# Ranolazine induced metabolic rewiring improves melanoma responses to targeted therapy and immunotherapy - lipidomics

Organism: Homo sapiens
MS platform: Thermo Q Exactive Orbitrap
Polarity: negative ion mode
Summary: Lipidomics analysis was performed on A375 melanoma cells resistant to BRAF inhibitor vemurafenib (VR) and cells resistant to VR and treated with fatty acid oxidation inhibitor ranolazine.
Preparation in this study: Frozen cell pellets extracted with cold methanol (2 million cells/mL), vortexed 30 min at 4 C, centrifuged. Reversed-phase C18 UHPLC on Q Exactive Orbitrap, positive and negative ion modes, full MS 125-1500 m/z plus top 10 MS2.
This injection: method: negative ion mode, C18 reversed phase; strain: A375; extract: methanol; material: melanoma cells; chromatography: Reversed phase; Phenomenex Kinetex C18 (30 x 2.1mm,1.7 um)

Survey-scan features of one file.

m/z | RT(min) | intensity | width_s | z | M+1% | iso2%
417.2272 | 2.83 | 6.6e4 | 4 | 3 | 116 | -
269.1033 | 2.83 | 4.7e4 | 16 | - | - | -
531.2804 | 2.83 | 4.4e4 | 14 | - | - | -
341.1087 | 2.83 | 3.9e4 | 3 | - | - | -
379.1969 | 2.83 | 3.8e4 | 4 | - | - | -
581.4783 | 2.83 | 3.8e4 | 7 | - | - | -
409.3327 | 2.83 | 3.4e4 | 6 | - | - | -
500.2356 | 2.83 | 3.4e4 | 3 | - | - | -
231.1237 | 2.83 | 3.0e4 | 4 | - | - | -
191.1070 | 2.83 | 2.7e4 | 2 | - | - | -
359.2956 | 2.84 | 6.8e4 | 3 | - | - | -
529.3903 | 2.84 | 5.8e4 | 3 | - | - | -
352.2550 | 2.84 | 4.7e4 | 3 | - | - | -
493.3498 | 2.84 | 4.1e4 | 3 | - | - | -
343.2495 | 2.84 | 4.0e4 | 12 | - | - | -
256.1999 | 2.84 | 3.7e4 | 9 | - | - | -
503.2858 | 2.84 | 3.5e4 | 5 | - | - | -
507.2806 | 2.84 | 3.2e4 | 3 | - | - | -
855.5034 | 2.85 | 1.5e5 | 6 | 1 | 50 | -
766.4160 | 2.85 | 3.7e4 | 6 | - | - | -
291.1451 | 2.85 | 3.4e4 | 4 | - | - | -
483.2591 | 2.85 | 1.3e5 | 7 | - | - | -
214.1889 | 2.85 | 7.2e4 | 13 | - | - | -
793.5033 | 2.85 | 6.8e4 | 8 | - | - | -
485.2766 | 2.85 | 3.7e4 | 5 | - | - | -
706.4661 | 2.86 | 7.9e4 | 3 | - | - | -
314.0786 | 2.86 | 4.4e4 | 2 | - | - | -
367.3221 | 2.86 | 4.2e4 | 3 | - | - | -
244.8970 | 2.86 | 4.1e4 | 4 | - | - | -
515.2856 | 2.86 | 3.6e4 | 4 | - | - | -
463.4159 | 2.87 | 4.6e4 | 9 | - | - | -
403.2704 | 2.87 | 3.4e4 | 4 | - | - | -
240.0589 | 2.87 | 3.1e4 | 4 | - | - | -
495.4423 | 2.88 | 1.4e5 | 14 | - | - | -
755.3472 | 2.88 | 1.1e5 | 4 | 1 | 43 | -
614.3587 | 2.88 | 9.6e4 | 13 | - | - | -
879.6360 | 2.88 | 7.4e4 | 3 | - | - | -
201.1126 | 2.88 | 7.2e4 | 49 | - | - | -
743.4876 | 2.88 | 5.8e4 | 6 | 1 | 57 | -
439.4161 | 2.88 | 4.7e4 | 10 | - | - | -
399.2755 | 2.88 | 4.4e4 | 22 | - | - | -
353.2703 | 2.88 | 3.1e4 | 4 | - | - | -
731.5348 | 2.89 | 1.0e5 | 4 | - | - | -
329.2882 | 2.89 | 9.0e4 | 12 | - | - | -
335.2959 | 2.89 | 8.2e4 | 3 | - | - | -
509.4571 | 2.89 | 6.9e4 | 5 | - | - | -
383.3538 | 2.89 | 5.0e4 | 33 | - | - | -
517.3016 | 2.89 | 4.8e4 | 5 | - | - | -
756.4822 | 2.89 | 4.7e4 | 8 | - | - | -
303.1451 | 2.89 | 4.7e4 | 9 | - | - | -
539.4680 | 2.89 | 4.4e4 | 10 | - | - | -
171.0654 | 2.89 | 4.3e4 | 4 | - | - | -
831.5035 | 2.90 | 7.9e4 | 10 | - | - | -
286.1662 | 2.90 | 5.3e4 | 19 | - | - | -
455.3747 | 2.90 | 3.6e4 | 5 | - | - | -
1323.6512 | 2.91 | 6.3e4 | 5 | 2 | 112 | -
655.5881 | 2.91 | 3.4e4 | 5 | - | - | -
669.6043 | 2.92 | 1.2e5 | 3 | 1 | 48 | -
845.5327 | 2.92 | 1.1e5 | 4 | 1 | 51 | -
211.1083 | 2.92 | 6.7e4 | 21 | - | - | -
150.0662 | 2.92 | 6.2e4 | 6 | - | - | -
323.2955 | 2.92 | 5.8e4 | 6 | - | - | -
223.1448 | 2.92 | 5.0e4 | 10 | - | - | -
669.4512 | 2.92 | 3.9e4 | 2 | - | - | -
164.0820 | 2.92 | 3.8e4 | 5 | - | - | -
965.5394 | 2.93 | 1.4e5 | 4 | - | - | -
968.5113 | 2.93 | 1.1e5 | 4 | 1 | 45 | -
834.5843 | 2.93 | 7.8e4 | 4 | - | - | -
613.5614 | 2.93 | 5.8e4 | 4 | - | - | -
772.4341 | 2.93 | 5.3e4 | 2 | - | - | -
441.3222 | 2.93 | 4.4e4 | 8 | - | - | -
375.2934 | 2.94 | 6.2e4 | 12 | - | - | -
211.0971 | 2.94 | 3.9e4 | 13 | - | - | -
769.5032 | 2.94 | 8.0e4 | 8 | 1 | 72 | -
749.5462 | 2.94 | 6.5e4 | 2 | - | - | -
895.5347 | 2.94 | 6.4e4 | 4 | - | - | -
619.4355 | 2.94 | 6.4e4 | 3 | - | - | -
153.1023 | 2.94 | 6.3e4 | 6 | - | - | -
269.1508 | 2.94 | 6.0e4 | 9 | - | - | -
157.0972 | 2.94 | 5.0e4 | 8 | - | - | -
183.1131 | 2.94 | 4.4e4 | 7 | - | - | -
326.3147 | 2.94 | 4.0e4 | 5 | - | - | -
255.2218 | 2.94 | 3.9e4 | 4 | - | - | -
941.4933 | 2.94 | 3.8e4 | 2 | - | - | -
515.2863 | 2.94 | 3.3e4 | 3 | - | - | -
966.5433 | 2.95 | 8.8e4 | 4 | - | - | -
637.5780 | 2.95 | 7.2e4 | 11 | - | - | -
181.0974 | 2.95 | 4.3e4 | 6 | - | - | -
795.5185 | 2.96 | 8.3e4 | 6 | - | - | -
796.5179 | 2.96 | 7.3e4 | 5 | - | - | -
501.2707 | 2.96 | 4.3e4 | 8 | - | - | -
161.9126 | 2.98 | 5.1e4 | 12 | - | - | -
226.1446 | 2.98 | 4.9e4 | 4 | - | - | -
149.0709 | 2.98 | 4.8e4 | 10 | - | - | -
167.0817 | 2.98 | 4.3e4 | 3 | - | - | -
651.5940 | 2.98 | 4.0e4 | 5 | - | - | -
759.5174 | 2.98 | 1.1e5 | 3 | - | - | -
200.8583 | 2.98 | 7.1e4 | 12 | - | - | -
215.1648 | 2.98 | 4.8e4 | 10 | - | - | -
242.1760 | 2.98 | 3.8e4 | 4 | - | - | -
183.1382 | 2.98 | 3.5e4 | 3 | - | - | -
671.4665 | 2.99 | 1.4e5 | 3 | 1 | 48 | -
659.5117 | 2.99 | 1.2e5 | 4 | - | - | -
135.8936 | 2.99 | 9.6e4 | 8 | - | - | -
794.5336 | 2.99 | 7.8e4 | 2 | - | - | -
719.5342 | 2.99 | 6.3e4 | 7 | - | - | -
183.1018 | 2.99 | 5.8e4 | 43 | - | - | -
166.0394 | 2.99 | 5.1e4 | 3 | - | - | -
239.0922 | 2.99 | 5.0e4 | 28 | - | - | -
798.5313 | 3.00 | 1.0e5 | 8 | - | - | -
239.0773 | 3.00 | 6.9e4 | 39 | - | - | -
829.5221 | 3.00 | 6.8e4 | 3 | - | - | -
435.2234 | 3.00 | 6.8e4 | 15 | - | - | -
327.2179 | 3.00 | 6.8e4 | 26 | - | - | -
241.0563 | 3.00 | 6.4e4 | 3 | - | - | -
797.5357 | 3.00 | 6.1e4 | 6 | - | - | -
373.2235 | 3.00 | 6.0e4 | 27 | - | - | -
970.5258 | 3.00 | 5.8e4 | 3 | - | - | -
347.1711 | 3.00 | 5.3e4 | 36 | - | - | -
297.1530 | 3.00 | 4.8e4 | 5 | - | - | -
152.0706 | 3.00 | 4.2e4 | 10 | - | - | -
449.2945 | 3.01 | 1.4e5 | 12 | - | - | -
479.4472 | 3.01 | 9.1e4 | 13 | - | - | -
433.2444 | 3.01 | 8.6e4 | 15 | - | - | -
593.5156 | 3.01 | 8.6e4 | 22 | - | - | -
221.3897 | 3.01 | 8.2e4 | 3 | - | - | -
535.4733 | 3.01 | 7.9e4 | 10 | - | - | -
283.1920 | 3.01 | 7.9e4 | 117 | - | - | -
623.5261 | 3.01 | 7.5e4 | 10 | - | - | -
509.4213 | 3.01 | 7.0e4 | 16 | - | - | -
581.5154 | 3.01 | 6.9e4 | 7 | - | - | -
389.2186 | 3.01 | 6.1e4 | 30 | - | - | -
483.3692 | 3.01 | 5.8e4 | 9 | - | - | -
387.1659 | 3.01 | 5.7e4 | 23 | - | - | -
467.4470 | 3.01 | 5.7e4 | 11 | - | - | -
257.1759 | 3.01 | 5.7e4 | 34 | - | - | -
269.1395 | 3.01 | 5.3e4 | 37 | - | - | -
215.1284 | 3.01 | 5.2e4 | 37 | - | - | -
213.1127 | 3.01 | 4.8e4 | 4 | - | - | -
493.2655 | 3.01 | 4.6e4 | 6 | - | - | -
369.2646 | 3.01 | 4.6e4 | 6 | - | - | -
551.5046 | 3.03 | 8.2e4 | 12 | - | - | -
505.4630 | 3.03 | 7.6e4 | 7 | - | - | -
285.1709 | 3.03 | 7.5e4 | 21 | - | - | -
327.1814 | 3.03 | 6.7e4 | 18 | - | - | -
399.2024 | 3.03 | 6.6e4 | 15 | - | - | -
517.3021 | 3.03 | 6.0e4 | 15 | - | - | -
481.4267 | 3.03 | 5.8e4 | 20 | - | - | -
253.1445 | 3.03 | 4.2e4 | 6 | - | - | -
345.1921 | 3.03 | 4.1e4 | 11 | - | - | -
1225.7439 | 3.03 | 1.3e5 | 3 | 1 | 76 | -
595.5308 | 3.03 | 8.2e4 | 12 | - | - | -
228.1603 | 3.03 | 6.7e4 | 22 | - | - | -
745.5515 | 3.03 | 5.8e4 | 7 | - | - | -
399.2752 | 3.03 | 5.7e4 | 7 | - | - | -
253.1807 | 3.03 | 4.8e4 | 38 | - | - | -
1098.6789 | 3.05 | 1.3e5 | 3 | 1 | 65 | -
647.4666 | 3.05 | 1.2e5 | 5 | - | - | -
969.5649 | 3.05 | 1.0e5 | 6 | - | - | -
988.4895 | 3.05 | 8.8e4 | 5 | - | - | -
229.1443 | 3.05 | 8.4e4 | 48 | - | - | -
806.5562 | 3.05 | 6.7e4 | 7 | - | - | -
481.4627 | 3.05 | 6.5e4 | 9 | - | - | -
287.1502 | 3.05 | 6.5e4 | 34 | - | - | -
403.2338 | 3.05 | 5.8e4 | 11 | - | - | -
1038.6599 | 3.05 | 5.6e4 | 4 | - | - | -
746.5352 | 3.06 | 1.1e5 | 8 | - | - | -
457.2808 | 3.06 | 5.4e4 | 12 | - | - | -
139.0752 | 3.06 | 4.3e4 | 12 | - | - | -
871.5721 | 3.07 | 1.3e5 | 5 | - | - | -
811.9636 | 3.07 | 1.1e5 | 4 | 2 | 114 | -
673.5267 | 3.07 | 9.4e4 | 3 | - | - | -
286.1661 | 3.07 | 6.9e4 | 5 | - | - | -
269.1508 | 3.07 | 5.3e4 | 7 | - | - | -
355.2492 | 3.07 | 4.6e4 | 10 | - | - | -
699.4970 | 3.08 | 1.2e5 | 4 | - | - | -
897.5880 | 3.08 | 1.1e5 | 5 | - | - | -
577.5209 | 3.08 | 9.9e4 | 11 | - | - | -
820.5490 | 3.08 | 9.0e4 | 3 | - | - | -
215.1647 | 3.08 | 6.3e4 | 4 | - | - | -
563.5046 | 3.08 | 6.0e4 | 7 | - | - | -
383.2075 | 3.08 | 5.6e4 | 9 | - | - | -
791.5197 | 3.08 | 5.5e4 | 3 | - | - | -
136.0755 | 3.08 | 5.4e4 | 15 | - | - | -
299.2229 | 3.08 | 5.2e4 | 17 | - | - | -
168.1020 | 3.08 | 4.9e4 | 13 | - | - | -
888.4763 | 3.09 | 1.6e5 | 4 | 1 | 63 | -
225.0248 | 3.09 | 1.5e5 | 10 | - | - | -
722.5346 | 3.09 | 1.1e5 | 5 | - | - | -
773.5819 | 3.09 | 7.1e4 | 4 | - | - | -
313.2023 | 3.09 | 5.2e4 | 12 | - | - | -
401.2544 | 3.09 | 4.8e4 | 13 | - | - | -
207.1386 | 3.09 | 4.6e4 | 31 | - | - | -
875.4754 | 3.10 | 1.5e5 | 3 | 1 | 56 | -
521.4939 | 3.10 | 9.5e4 | 16 | - | - | -
939.5954 | 3.10 | 8.3e4 | 3 | - | - | -
489.2342 | 3.10 | 6.1e4 | 17 | - | - | -
517.2655 | 3.10 | 4.7e4 | 5 | - | - | -
257.2122 | 3.10 | 4.2e4 | 3 | - | - | -
241.0563 | 3.11 | 7.9e4 | 5 | - | - | -
686.4772 | 3.11 | 7.6e4 | 6 | - | - | -
267.1238 | 3.11 | 4.1e4 | 7 | - | - | -
799.9626 | 3.12 | 1.4e5 | 3 | 2 | 84 | -
447.2237 | 3.12 | 6.1e4 | 16 | - | - | -
817.5349 | 3.12 | 5.5e4 | 3 | - | - | -
1464.8960 | 3.13 | 1.1e5 | 4 | - | - | -
523.5098 | 3.13 | 8.3e4 | 8 | - | - | -
343.2128 | 3.13 | 7.4e4 | 43 | - | - | -
519.3907 | 3.13 | 7.2e4 | 13 | - | - | -
226.1446 | 3.13 | 4.3e4 | 5 | - | - | -
1493.1304 | 3.15 | 1.4e5 | 4 | 1 | 63 | -
713.4949 | 3.15 | 1.1e5 | 7 | - | - | -
1497.0898 | 3.15 | 8.8e4 | 7 | - | - | -
700.4952 | 3.16 | 1.1e5 | 12 | - | - | -
940.6052 | 3.16 | 6.6e4 | 4 | - | - | -
367.2854 | 3.16 | 6.0e4 | 17 | - | - | -
153.0910 | 3.16 | 5.9e4 | 31 | - | - | -
213.1127 | 3.16 | 5.8e4 | 7 | - | - | -
355.2130 | 3.16 | 5.8e4 | 28 | - | - | -
239.1286 | 3.16 | 5.3e4 | 41 | - | - | -
772.5518 | 3.17 | 1.3e5 | 6 | - | - | -
415.2344 | 3.17 | 1.2e5 | 108 | - | - | -
273.0981 | 3.17 | 1.0e5 | 30 | - | - | -
135.8936 | 3.17 | 1.0e5 | 4 | - | - | -
623.5620 | 3.17 | 9.7e4 | 7 | - | - | -
679.6245 | 3.17 | 9.7e4 | 23 | - | - | -
649.6142 | 3.17 | 9.3e4 | 24 | - | - | -
701.5134 | 3.17 | 9.0e4 | 10 | - | - | -
365.2184 | 3.17 | 6.9e4 | 17 | - | - | -
317.1242 | 3.17 | 6.8e4 | 44 | - | - | -
385.2598 | 3.17 | 6.3e4 | 16 | - | - | -
225.1856 | 3.17 | 6.3e4 | 9 | - | - | -
509.4576 | 3.17 | 6.1e4 | 10 | - | - | -
269.1759 | 3.17 | 6.0e4 | 29 | - | - | -
397.2237 | 3.17 | 5.5e4 | 19 | - | - | -
619.5678 | 3.19 | 1.5e5 | 5 | - | - | -
726.5088 | 3.19 | 1.5e5 | 4 | - | - | -
360.2393 | 3.19 | 1.4e5 | 15 | - | - | -
721.6715 | 3.19 | 1.4e5 | 14 | - | - | -
635.5624 | 3.19 | 1.3e5 | 13 | - | - | -
744.4970 | 3.19 | 1.3e5 | 8 | - | - | -
593.5518 | 3.19 | 1.2e5 | 5 | - | - | -
429.2132 | 3.19 | 1.1e5 | 41 | - | - | -
383.2805 | 3.19 | 1.0e5 | 32 | - | - | -
551.5415 | 3.19 | 9.9e4 | 9 | - | - | -
401.2187 | 3.19 | 9.5e4 | 105 | - | - | -
313.2387 | 3.19 | 9.5e4 | 68 | - | - | -
665.5735 | 3.19 | 8.9e4 | 7 | - | - | -
443.2289 | 3.19 | 8.7e4 | 19 | - | - | -
489.2708 | 3.19 | 8.4e4 | 14 | - | - | -
509.4943 | 3.19 | 8.4e4 | 15 | - | - | -
314.0782 | 3.19 | 8.3e4 | 8 | - | - | -
301.2021 | 3.19 | 8.2e4 | 15 | - | - | -
1270.7634 | 3.19 | 8.0e4 | 6 | - | - | -
327.1451 | 3.19 | 7.5e4 | 47 | - | - | -
519.2810 | 3.19 | 7.3e4 | 18 | - | - | -
457.2445 | 3.19 | 7.3e4 | 32 | - | - | -
637.5781 | 3.19 | 7.3e4 | 9 | - | - | -
903.5906 | 3.19 | 7.2e4 | 7 | - | - | -
297.1344 | 3.19 | 7.0e4 | 38 | - | - | -
385.1868 | 3.19 | 6.9e4 | 42 | - | - | -
565.5201 | 3.19 | 6.9e4 | 20 | - | - | -
345.2284 | 3.19 | 6.6e4 | 19 | - | - | -
413.2546 | 3.19 | 5.8e4 | 13 | - | - | -
605.5518 | 3.19 | 5.7e4 | 7 | - | - | -
732.4980 | 3.21 | 1.5e5 | 6 | - | - | -
677.6095 | 3.21 | 1.4e5 | 6 | - | - | -
770.5133 | 3.21 | 1.2e5 | 6 | - | - | -
467.4109 | 3.21 | 1.1e5 | 9 | - | - | -
429.2493 | 3.21 | 8.9e4 | 24 | - | - | -
389.1819 | 3.21 | 8.9e4 | 27 | - | - | -
287.1502 | 3.21 | 8.3e4 | 24 | - | - | -
375.1662 | 3.21 | 8.2e4 | 16 | - | - | -
481.4263 | 3.21 | 8.0e4 | 11 | - | - | -
399.2026 | 3.21 | 7.6e4 | 19 | - | - | -
607.5676 | 3.21 | 7.4e4 | 21 | - | - | -
313.1295 | 3.21 | 7.4e4 | 46 | - | - | -
523.4733 | 3.21 | 7.4e4 | 17 | - | - | -
357.2285 | 3.21 | 7.2e4 | 25 | - | - | -
479.4474 | 3.21 | 7.2e4 | 5 | - | - | -
539.3256 | 3.21 | 6.9e4 | 6 | - | - | -
401.1818 | 3.21 | 6.5e4 | 31 | - | - | -
373.2233 | 3.21 | 5.3e4 | 5 | - | - | -
417.2138 | 3.22 | 1.1e5 | 106 | - | - | -
563.5408 | 3.22 | 1.0e5 | 11 | - | - | -
758.5120 | 3.22 | 9.1e4 | 6 | - | - | -
691.6613 | 3.22 | 9.0e4 | 13 | - | - | -
419.2290 | 3.22 | 8.5e4 | 20 | - | - | -
565.5565 | 3.22 | 7.7e4 | 7 | - | - | -
475.2911 | 3.22 | 6.7e4 | 18 | - | - | -
443.2651 | 3.22 | 6.1e4 | 16 | - | - | -
287.1866 | 3.22 | 6.0e4 | 31 | - | - | -
341.1608 | 3.22 | 5.8e4 | 46 | - | - | -
411.3117 | 3.22 | 5.1e4 | 10 | - | - | -
696.4961 | 3.24 | 1.3e5 | 7 | - | - | -
371.1718 | 3.24 | 1.2e5 | 106 | - | - | -
707.6189 | 3.24 | 9.6e4 | 7 | - | - | -
475.2551 | 3.24 | 8.4e4 | 30 | - | - | -
213.0764 | 3.24 | 8.4e4 | 54 | - | - | -
375.2025 | 3.26 | 1.1e5 | 20 | - | - | -
425.3275 | 3.26 | 8.5e4 | 23 | - | - | -
838.5973 | 3.28 | 1.5e5 | 9 | - | - | -
848.4547 | 3.28 | 1.4e5 | 7 | - | - | -
445.2446 | 3.28 | 1.1e5 | 32 | - | - | -
459.2604 | 3.28 | 8.9e4 | 40 | - | - | -
341.1974 | 3.28 | 8.7e4 | 107 | - | - | -
1475.0885 | 3.28 | 7.1e4 | 5 | - | - | -
283.1189 | 3.28 | 6.7e4 | 30 | - | - | -
687.5171 | 3.30 | 1.2e5 | 7 | - | - | -
371.2081 | 3.30 | 1.0e5 | 109 | - | - | -
661.6140 | 3.30 | 9.8e4 | 12 | - | - | -
665.6098 | 3.30 | 7.9e4 | 7 | - | - | -
399.2388 | 3.30 | 7.7e4 | 30 | - | - | -
317.1970 | 3.30 | 7.2e4 | 14 | - | - | -
519.3907 | 3.30 | 6.7e4 | 14 | - | - | -
1190.7786 | 3.33 | 1.6e5 | 6 | - | - | -
535.4072 | 3.33 | 1.5e5 | 18 | - | - | -
704.5217 | 3.33 | 1.5e5 | 12 | - | - | -
327.2542 | 3.33 | 1.5e5 | 34 | - | - | -
763.7181 | 3.33 | 1.3e5 | 15 | - | - | -
285.2076 | 3.33 | 1.2e5 | 105 | - | - | -
1485.1072 | 3.33 | 1.1e5 | 7 | - | - | -
343.1769 | 3.33 | 1.1e5 | 103 | - | - | -
283.1557 | 3.33 | 9.6e4 | 105 | - | - | -
387.1671 | 3.33 | 8.3e4 | 97 | - | - | -
427.2336 | 3.33 | 8.2e4 | 11 | - | - | -
733.7077 | 3.33 | 8.1e4 | 10 | - | - | -
719.6565 | 3.33 | 7.3e4 | 11 | - | - | -
836.5858 | 3.33 | 7.3e4 | 10 | - | - | -
382.3774 | 3.33 | 7.1e4 | 16 | - | - | -
635.5986 | 3.33 | 6.1e4 | 9 | - | - | -
884.6376 | 3.35 | 1.6e5 | 9 | - | - | -
271.1916 | 3.35 | 1.2e5 | 40 | - | - | -
431.2292 | 3.35 | 1.1e5 | 116 | - | - | -
623.4902 | 3.35 | 1.1e5 | 5 | - | - | -
461.2397 | 3.35 | 8.6e4 | 47 | - | - | -
255.0874 | 3.35 | 7.9e4 | 10 | - | - | -
1494.0958 | 3.37 | 1.4e5 | 5 | - | - | -
807.5504 | 3.37 | 1.1e5 | 11 | - | - | -
301.1662 | 3.37 | 1.1e5 | 122 | - | - | -
477.2705 | 3.37 | 1.0e5 | 31 | - | - | -
385.2234 | 3.37 | 8.6e4 | 29 | - | - | -
501.2708 | 3.37 | 7.1e4 | 27 | - | - | -
325.2386 | 3.37 | 7.0e4 | 29 | - | - | -
389.2183 | 3.37 | 6.8e4 | 14 | - | - | -
375.1663 | 3.39 | 7.9e4 | 6 | - | - | -
241.1446 | 3.39 | 7.8e4 | 133 | - | - | -
343.1401 | 3.39 | 6.2e4 | 9 | - | - | -
676.5237 | 3.41 | 1.4e5 | 9 | - | - | -
970.7207 | 3.41 | 1.4e5 | 7 | - | - | -
357.1563 | 3.41 | 8.4e4 | 110 | - | - | -
365.2187 | 3.41 | 8.2e4 | 19 | - | - | -
361.1871 | 3.41 | 7.3e4 | 32 | - | - | -
443.2288 | 3.41 | 6.0e4 | 10 | - | - | -
1180.7937 | 3.43 | 1.3e5 | 6 | - | - | -
784.5836 | 3.43 | 1.2e5 | 6 | 1 | 65 | -
809.6021 | 3.43 | 1.1e5 | 14 | - | - | -
793.6175 | 3.43 | 1.0e5 | 5 | - | - | -
761.7036 | 3.43 | 1.0e5 | 5 | - | - | -
647.6356 | 3.43 | 6.8e4 | 7 | - | - | -
906.6606 | 3.45 | 1.2e5 | 8 | - | - | -
897.7105 | 3.45 | 1.1e5 | 7 | - | - | -
415.1977 | 3.45 | 9.5e4 | 49 | - | - | -
229.1446 | 3.45 | 9.1e4 | 88 | - | - | -
375.2032 | 3.45 | 8.9e4 | 78 | - | - | -
489.2704 | 3.45 | 8.1e4 | 3 | - | - | -
433.2444 | 3.45 | 7.5e4 | 6 | - | - | -
854.6732 | 3.45 | 7.1e4 | 6 | - | - | -
716.5564 | 3.46 | 1.3e5 | 10 | - | - | -
341.2337 | 3.46 | 8.1e4 | 126 | - | - | -
419.2292 | 3.46 | 6.9e4 | 8 | - | - | -
888.6707 | 3.47 | 1.0e5 | 5 | - | - | -
862.6498 | 3.47 | 9.9e4 | 6 | - | - | -
950.6859 | 3.47 | 9.4e4 | 7 | - | - | -
285.1710 | 3.47 | 6.9e4 | 8 | - | - | -
347.1714 | 3.47 | 6.5e4 | 13 | - | - | -
1395.9354 | 3.48 | 1.2e5 | 5 | 1 | 84 | -
613.5047 | 3.48 | 9.5e4 | 2 | - | - | -
768.5908 | 3.48 | 8.5e4 | 2 | - | - | -
791.5686 | 3.48 | 7.0e4 | 7 | - | - | -
283.1189 | 3.48 | 6.6e4 | 8 | - | - | -
953.6979 | 3.49 | 1.3e5 | 7 | - | - | -
824.6196 | 3.49 | 9.6e4 | 5 | - | - | -
355.1766 | 3.49 | 6.7e4 | 5 | - | - | -
856.6896 | 3.50 | 1.4e5 | 5 | - | - | -
685.5418 | 3.50 | 1.4e5 | 3 | - | - | -
908.6757 | 3.50 | 1.1e5 | 9 | - | - | -
884.6753 | 3.50 | 9.8e4 | 5 | - | - | -
895.7018 | 3.50 | 6.5e4 | 4 | - | - | -
799.6670 | 3.51 | 1.5e5 | 5 | - | - | -
861.6800 | 3.51 | 1.2e5 | 6 | - | - | -
644.5986 | 3.51 | 1.2e5 | 5 | - | - | -
910.6921 | 3.51 | 1.0e5 | 7 | - | - | -
1435.9650 | 3.51 | 9.9e4 | 4 | - | - | -
952.7032 | 3.51 | 8.7e4 | 6 | - | - | -
690.6040 | 3.51 | 8.4e4 | 5 | - | - | -
914.6871 | 3.51 | 8.0e4 | 4 | - | - | -
1473.9811 | 3.52 | 1.4e5 | 5 | 1 | 78 | -
810.6832 | 3.52 | 1.4e5 | 5 | - | - | -
936.7081 | 3.52 | 9.4e4 | 5 | - | - | -
